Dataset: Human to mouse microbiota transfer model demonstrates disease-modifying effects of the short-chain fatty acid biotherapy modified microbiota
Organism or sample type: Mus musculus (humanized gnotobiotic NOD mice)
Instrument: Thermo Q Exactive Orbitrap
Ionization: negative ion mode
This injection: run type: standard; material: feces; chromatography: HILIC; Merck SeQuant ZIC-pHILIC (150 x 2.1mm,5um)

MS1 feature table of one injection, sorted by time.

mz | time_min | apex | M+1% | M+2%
154.9475 | 9.85 | 4.0e4 | - | -
372.8591 | 9.87 | 5.3e4 | - | -
526.8331 | 9.89 | 3.3e4 | - | -
364.8732 | 9.90 | 1.9e5 | - | -
352.8636 | 9.90 | 1.0e5 | - | -
587.8007 | 9.90 | 4.2e4 | - | -
408.8544 | 9.92 | 1.4e5 | - | -
355.8727 | 9.92 | 1.3e5 | - | -
405.8463 | 9.92 | 7.2e4 | - | -
336.8968 | 9.92 | 6.0e4 | - | -
620.7825 | 9.92 | 3.5e4 | - | -
564.7925 | 9.93 | 4.5e4 | - | -
758.7534 | 9.93 | 3.9e4 | - | -
825.7270 | 9.93 | 3.8e4 | - | -
715.7520 | 9.93 | 3.5e4 | - | -
946.6617 | 9.95 | 4.9e4 | - | -
100.9924 | 9.95 | 3.9e4 | - | -
255.9009 | 9.95 | 3.0e4 | - | -
628.7695 | 9.97 | 1.1e5 | - | -
662.7678 | 9.97 | 5.4e4 | - | -
456.8328 | 9.98 | 1.1e5 | - | -
100.9957 | 9.98 | 4.1e4 | - | -
417.8559 | 10.00 | 1.5e5 | - | -
377.9826 | 10.00 | 9.1e4 | - | -
458.8282 | 10.00 | 7.0e4 | - | -
447.8330 | 10.00 | 4.9e4 | - | -
611.9547 | 10.00 | 4.4e4 | - | -
381.8703 | 10.00 | 4.0e4 | - | -
100.9784 | 10.00 | 3.8e4 | - | -
161.0456 | 10.00 | 3.0e4 | - | -
201.1132 | 10.01 | 1.3e5 | - | -
576.8057 | 10.01 | 5.3e4 | - | -
1098.6486 | 10.01 | 3.1e4 | - | -
145.9706 | 10.03 | 9.4e4 | - | -
840.6981 | 10.03 | 8.8e4 | - | -
503.8234 | 10.03 | 6.9e4 | - | -
556.8064 | 10.03 | 5.7e4 | - | -
348.3874 | 10.05 | 5.6e4 | - | -
473.8586 | 10.05 | 3.3e4 | - | -
365.3751 | 10.05 | 3.0e4 | - | -
